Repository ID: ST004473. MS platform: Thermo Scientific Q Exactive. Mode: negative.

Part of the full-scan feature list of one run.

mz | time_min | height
624.995 | 2.92 | 2.3e5
123.949 | 2.93 | 1.6e6
354.986 | 2.93 | 1.3e6
328.485 | 2.93 | 1.3e6
355.985 | 2.93 | 1.2e6
246.983 | 2.93 | 1.1e6
106.923 | 2.93 | 8.7e5
411.984 | 2.93 | 4.7e5
466.984 | 2.93 | 3.3e5
491.488 | 2.93 | 3.3e5
844.566 | 2.93 | 2.6e5
837.008 | 2.93 | 2.3e5
462.990 | 2.93 | 1.2e6
357.982 | 2.93 | 7.4e5
358.981 | 2.93 | 5.5e5
489.491 | 2.93 | 4.4e5
498.991 | 2.93 | 2.8e5
303.980 | 2.94 | 1.6e6
250.977 | 2.94 | 1.2e6
299.986 | 2.94 | 8.7e5
460.993 | 2.94 | 8.0e5
407.990 | 2.94 | 6.4e5
305.977 | 2.94 | 6.0e5
792.533 | 2.94 | 3.8e5
622.998 | 2.94 | 3.0e5
385.482 | 2.94 | 2.3e5
356.983 | 2.95 | 1.5e6
329.483 | 2.95 | 1.5e6
817.536 | 2.95 | 5.0e5
490.490 | 2.95 | 4.4e5
353.988 | 2.95 | 4.3e5
410.985 | 2.95 | 3.4e5
836.009 | 2.95 | 3.0e5
382.487 | 2.95 | 5.7e5
91.967 | 2.95 | 5.5e5
488.493 | 2.96 | 3.5e5
110.917 | 2.96 | 3.1e5
498.325 | 2.96 | 2.6e5
409.987 | 2.96 | 8.4e5
327.486 | 2.96 | 7.0e5
515.993 | 2.96 | 5.1e5
838.007 | 2.96 | 4.0e5
465.985 | 2.96 | 3.0e5
330.482 | 2.97 | 1.2e6
437.487 | 2.97 | 3.2e5
623.997 | 2.97 | 2.8e5
108.920 | 2.98 | 8.6e5
383.485 | 2.98 | 5.0e5
517.990 | 2.98 | 4.2e5
436.488 | 2.98 | 3.7e5
596.496 | 2.98 | 2.5e5
595.498 | 2.98 | 2.3e5
248.980 | 2.98 | 1.8e6
331.480 | 2.98 | 7.3e5
463.988 | 2.98 | 5.5e5
408.988 | 2.98 | 4.1e5
146.967 | 2.98 | 2.9e5
544.491 | 2.99 | 2.3e5
384.484 | 3.00 | 3.9e5
199.970 | 3.00 | 7.6e5
695.333 | 3.00 | 2.4e5
461.991 | 3.01 | 5.0e5
145.051 | 3.02 | 5.4e5
159.086 | 3.02 | 3.4e5
92.035 | 3.02 | 3.4e5
159.030 | 3.02 | 3.0e5
101.024 | 3.04 | 1.1e6
464.302 | 3.05 | 5.9e5
173.082 | 3.07 | 2.4e5
597.495 | 3.08 | 2.5e5
123.049 | 3.09 | 7.0e5
189.041 | 3.09 | 5.3e5
158.082 | 3.09 | 4.5e5
103.040 | 3.10 | 4.3e5
131.035 | 3.10 | 3.3e5
88.004 | 3.12 | 2.5e5
108.029 | 3.12 | 4.5e5
77.015 | 3.12 | 2.3e5
128.035 | 3.15 | 1.0e6
178.051 | 3.27 | 2.5e5
254.080 | 3.32 | 2.3e5
218.104 | 3.34 | 1.2e6
198.954 | 3.38 | 3.0e5
106.041 | 3.42 | 2.5e5
96.922 | 3.43 | 7.1e5
330.919 | 3.47 | 2.9e5
117.056 | 3.47 | 2.5e5
116.973 | 3.48 | 5.7e5
130.087 | 3.49 | 7.2e5
200.932 | 3.49 | 2.4e5
106.041 | 3.50 | 2.7e5
208.065 | 3.50 | 2.6e5
116.072 | 3.53 | 4.4e5
159.066 | 3.53 | 2.9e5
106.041 | 3.56 | 3.4e5
179.038 | 3.57 | 2.7e5
87.045 | 3.59 | 3.2e5
86.000 | 3.60 | 1.3e6
219.176 | 3.64 | 2.7e5
106.041 | 3.67 | 4.1e5
284.268 | 3.70 | 1.7e6
281.249 | 3.70 | 1.5e6
279.233 | 3.70 | 1.2e6
393.278 | 3.70 | 7.3e5
395.275 | 3.70 | 2.3e5
269.249 | 3.70 | 3.6e5
396.349 | 3.70 | 2.4e5
144.046 | 3.71 | 1.2e6
325.185 | 3.72 | 6.8e5
339.200 | 3.72 | 4.6e5
159.064 | 3.73 | 1.2e6
253.218 | 3.74 | 5.7e5
311.169 | 3.75 | 8.1e5
98.949 | 3.75 | 4.9e5
297.153 | 3.75 | 4.4e5
265.148 | 3.75 | 3.2e5
126.905 | 3.75 | 2.8e5
291.210 | 3.75 | 2.4e5
135.045 | 3.76 | 5.3e5
241.218 | 3.77 | 4.9e5
208.986 | 3.81 | 2.7e5
227.202 | 3.82 | 8.2e5
255.197 | 3.82 | 4.2e5
248.080 | 3.84 | 7.2e5
106.041 | 3.84 | 3.0e5
329.153 | 3.84 | 2.7e5
223.997 | 3.87 | 5.6e5
199.171 | 3.88 | 7.6e5
273.098 | 3.88 | 4.2e5
297.244 | 3.89 | 2.3e5
289.130 | 3.89 | 6.7e5
277.130 | 3.89 | 3.0e5
293.176 | 3.90 | 7.7e5
275.114 | 3.90 | 2.9e5
215.056 | 3.90 | 2.8e5
229.145 | 3.92 | 4.6e5
269.213 | 3.92 | 4.4e5
245.067 | 3.93 | 2.5e5
253.085 | 3.93 | 2.7e5
172.041 | 3.94 | 2.6e5
248.998 | 3.94 | 1.8e6
117.019 | 3.94 | 1.6e6
171.139 | 3.94 | 7.0e5
217.108 | 3.94 | 4.2e5
161.009 | 3.95 | 9.2e5
299.260 | 3.96 | 2.4e5
116.004 | 3.96 | 2.8e5
243.160 | 3.97 | 3.1e5
299.078 | 3.97 | 2.8e5
241.181 | 3.97 | 2.4e5
177.041 | 3.97 | 5.3e5
148.041 | 3.97 | 3.5e5
273.135 | 3.98 | 1.5e6
159.030 | 3.98 | 3.1e5
311.127 | 3.98 | 2.8e5
157.123 | 3.98 | 1.8e6
227.166 | 3.98 | 1.1e6
243.088 | 3.98 | 3.5e5
309.111 | 3.98 | 2.6e5
275.150 | 3.98 | 2.4e5
422.163 | 3.98 | 2.4e5
359.172 | 3.99 | 3.6e5
271.228 | 3.99 | 2.7e5
255.088 | 3.99 | 1.1e6
512.269 | 3.99 | 8.8e5
253.145 | 3.99 | 5.1e5
301.130 | 3.99 | 4.4e5
335.163 | 3.99 | 4.3e5
287.114 | 3.99 | 4.2e5
113.061 | 3.99 | 4.0e5
333.092 | 3.99 | 3.0e5
299.114 | 3.99 | 3.0e5
201.041 | 3.99 | 3.0e5
159.103 | 3.99 | 2.5e5
297.099 | 3.99 | 2.4e5
143.108 | 4.00 | 1.4e6
299.187 | 4.00 | 1.2e6
271.119 | 4.00 | 7.1e5
259.083 | 4.00 | 5.6e5
179.035 | 4.00 | 4.0e5
163.077 | 4.00 | 3.8e5
269.176 | 4.00 | 3.7e5
555.273 | 4.00 | 3.6e5
229.072 | 4.00 | 3.6e5
315.146 | 4.00 | 3.6e5
149.061 | 4.00 | 3.5e5
343.177 | 4.00 | 3.4e5
313.203 | 4.00 | 3.3e5
141.056 | 4.00 | 2.8e5
313.131 | 4.00 | 2.6e5
241.012 | 4.00 | 2.5e5
285.098 | 4.00 | 2.5e5
317.125 | 4.00 | 2.3e5
241.073 | 4.00 | 1.6e6
259.119 | 4.00 | 1.3e6
202.091 | 4.00 | 1.1e6
265.075 | 4.00 | 8.7e5
269.103 | 4.00 | 3.7e5
211.134 | 4.00 | 3.5e5
285.135 | 4.00 | 3.4e5
255.124 | 4.00 | 3.4e5
285.171 | 4.00 | 3.2e5
313.166 | 4.00 | 3.1e5
287.187 | 4.00 | 2.7e5
283.192 | 4.00 | 2.6e5
327.146 | 4.00 | 2.6e5
187.061 | 4.01 | 4.9e5
241.108 | 4.01 | 4.3e5
299.150 | 4.01 | 4.3e5
241.031 | 4.01 | 3.6e5
249.127 | 4.01 | 3.0e5
239.093 | 4.01 | 2.8e5
241.145 | 4.01 | 1.6e6
229.108 | 4.01 | 1.5e6
129.092 | 4.01 | 1.3e6
507.273 | 4.01 | 1.1e6
255.160 | 4.01 | 5.8e5
283.155 | 4.01 | 4.8e5
239.129 | 4.01 | 4.1e5
185.046 | 4.01 | 3.7e5
189.041 | 4.01 | 3.4e5
283.119 | 4.01 | 3.0e5
369.301 | 4.01 | 2.9e5
297.171 | 4.01 | 2.8e5
329.161 | 4.01 | 2.6e5
257.103 | 4.02 | 1.2e6
243.124 | 4.02 | 9.5e5
257.140 | 4.02 | 6.8e5
233.103 | 4.02 | 5.5e5
227.093 | 4.02 | 5.4e5
123.045 | 4.02 | 5.2e5
245.103 | 4.02 | 5.0e5
227.129 | 4.02 | 4.3e5
197.082 | 4.02 | 3.8e5
271.155 | 4.02 | 3.6e5
183.066 | 4.02 | 3.1e5
201.077 | 4.02 | 3.0e5
864.532 | 4.02 | 2.9e5
325.106 | 4.02 | 2.5e5
295.096 | 4.02 | 2.3e5
303.109 | 4.02 | 2.3e5
157.051 | 4.02 | 1.1e6
231.088 | 4.02 | 8.3e5
167.035 | 4.02 | 8.1e5
199.134 | 4.02 | 7.2e5
187.098 | 4.02 | 6.4e5
145.087 | 4.02 | 5.4e5
762.509 | 4.02 | 4.7e5
842.537 | 4.02 | 4.4e5
868.608 | 4.02 | 3.6e5
201.113 | 4.02 | 3.3e5
845.569 | 4.02 | 3.0e5
738.509 | 4.02 | 2.7e5
169.051 | 4.02 | 2.7e5
335.127 | 4.02 | 2.4e5
185.082 | 4.03 | 4.1e5
333.111 | 4.03 | 3.3e5
297.135 | 4.03 | 3.0e5
864.577 | 4.04 | 5.8e5
203.093 | 4.04 | 3.1e5
277.122 | 4.04 | 2.4e5
134.895 | 4.04 | 1.3e6
840.533 | 4.04 | 1.2e6
840.577 | 4.04 | 8.7e5
334.252 | 4.04 | 6.1e5
844.566 | 4.04 | 5.8e5
97.066 | 4.04 | 3.4e5
846.563 | 4.04 | 2.5e5
136.892 | 4.05 | 4.0e5
145.014 | 4.05 | 3.6e5
816.576 | 4.05 | 3.4e5
313.100 | 4.07 | 4.4e5
792.533 | 4.09 | 1.2e6
426.186 | 4.09 | 5.8e5
181.062 | 4.13 | 2.5e5
531.124 | 4.14 | 1.2e6
159.067 | 4.15 | 4.8e5
976.273 | 4.15 | 3.3e5
885.296 | 4.15 | 3.1e5
405.914 | 4.15 | 2.7e5
478.121 | 4.16 | 9.7e5
849.319 | 4.16 | 6.5e5
218.104 | 4.16 | 5.2e5
974.275 | 4.16 | 2.5e5
588.122 | 4.16 | 2.5e5
533.121 | 4.16 | 1.2e6
406.430 | 4.16 | 4.6e5
532.127 | 4.16 | 3.8e5
535.118 | 4.16 | 3.5e5
405.901 | 4.17 | 3.7e5
406.423 | 4.17 | 3.6e5
586.125 | 4.17 | 4.5e5
378.132 | 4.17 | 3.6e5
71.014 | 4.18 | 1.4e6
444.141 | 4.18 | 6.5e5
480.118 | 4.18 | 6.3e5
479.124 | 4.19 | 2.8e5
887.294 | 4.19 | 2.5e5
534.124 | 4.20 | 3.5e5
584.128 | 4.20 | 3.5e5
159.067 | 4.23 | 2.8e5
159.066 | 4.25 | 2.6e5
106.041 | 4.30 | 8.0e5
159.066 | 4.31 | 2.4e5
405.904 | 4.36 | 2.6e5
106.041 | 4.39 | 5.3e5
406.431 | 4.39 | 2.6e5
406.423 | 4.43 | 2.3e5
406.430 | 4.46 | 2.7e5
146.025 | 4.54 | 3.2e5
106.041 | 4.55 | 3.4e5
185.118 | 4.56 | 4.2e5
330.919 | 4.95 | 3.0e5
171.103 | 5.13 | 9.8e5
127.017 | 5.33 | 2.4e5
199.098 | 5.40 | 3.0e5
127.017 | 5.88 | 3.0e5
514.285 | 5.94 | 4.6e5
169.070 | 6.23 | 4.0e5
837.008 | 6.23 | 3.3e5
98.949 | 6.25 | 5.1e5
801.340 | 6.31 | 2.7e5
658.667 | 6.31 | 2.5e5
206.040 | 6.33 | 4.2e5
838.007 | 6.35 | 6.6e5
696.665 | 6.35 | 3.9e5
462.324 | 6.35 | 2.6e5
204.043 | 6.37 | 1.2e6
447.319 | 6.47 | 2.9e5
782.341 | 6.48 | 2.3e5
127.017 | 6.51 | 3.6e5
106.041 | 6.53 | 2.7e5
802.006 | 6.54 | 2.7e5
697.331 | 6.54 | 2.9e5
499.657 | 6.55 | 8.0e5
553.991 | 6.55 | 3.0e5
409.321 | 6.57 | 3.0e5
732.000 | 6.58 | 2.4e5
515.327 | 6.59 | 2.9e5
783.006 | 6.60 | 3.9e5
783.672 | 6.61 | 3.3e5
835.343 | 6.61 | 2.7e5
429.651 | 6.61 | 2.7e5
444.656 | 6.62 | 4.7e5
551.328 | 6.62 | 4.0e5
800.674 | 6.63 | 2.5e5
427.654 | 6.64 | 5.3e5
446.653 | 6.69 | 4.2e5
840.004 | 6.70 | 4.0e5
766.670 | 6.70 | 2.8e5
481.323 | 6.70 | 4.2e5
551.994 | 6.70 | 4.1e5
445.988 | 6.71 | 5.0e5
837.341 | 6.71 | 4.3e5
784.338 | 6.71 | 3.5e5
587.329 | 6.72 | 2.5e5
428.985 | 6.73 | 4.1e5
836.675 | 6.74 | 3.8e5
802.672 | 6.75 | 2.5e5
641.664 | 6.76 | 3.0e5
426.988 | 6.77 | 4.7e5
552.659 | 6.77 | 4.0e5
481.989 | 6.78 | 3.5e5
479.991 | 6.78 | 3.1e5
463.655 | 6.78 | 3.1e5
517.324 | 6.79 | 4.1e5
606.330 | 6.79 | 2.3e5
836.010 | 6.80 | 4.8e5
434.491 | 6.80 | 4.8e5
838.673 | 6.80 | 3.7e5
692.671 | 6.80 | 3.1e5
785.004 | 6.81 | 4.3e5
553.325 | 6.81 | 3.6e5
694.668 | 6.81 | 5.5e5
439.484 | 6.82 | 2.4e5
428.320 | 6.83 | 5.5e5
516.658 | 6.83 | 4.5e5
480.657 | 6.83 | 3.7e5
839.005 | 6.83 | 3.1e5
410.652 | 6.83 | 2.6e5
518.656 | 6.83 | 2.5e5
514.661 | 6.83 | 2.4e5
642.330 | 6.83 | 2.4e5
426.323 | 6.83 | 4.2e5
241.031 | 6.85 | 2.7e5
582.378 | 6.86 | 5.5e5
508.341 | 6.87 | 4.3e5
626.348 | 6.87 | 3.0e5
476.279 | 6.87 | 1.1e6
528.309 | 6.87 | 5.3e5
528.286 | 6.87 | 3.7e5
605.324 | 6.87 | 2.9e5
457.237 | 6.87 | 2.6e5
482.654 | 6.87 | 2.5e5
514.285 | 6.88 | 1.7e6
544.318 | 6.88 | 4.9e5
488.248 | 6.88 | 3.9e5
296.617 | 6.88 | 3.8e5
410.201 | 6.88 | 3.5e5
504.310 | 6.88 | 3.1e5
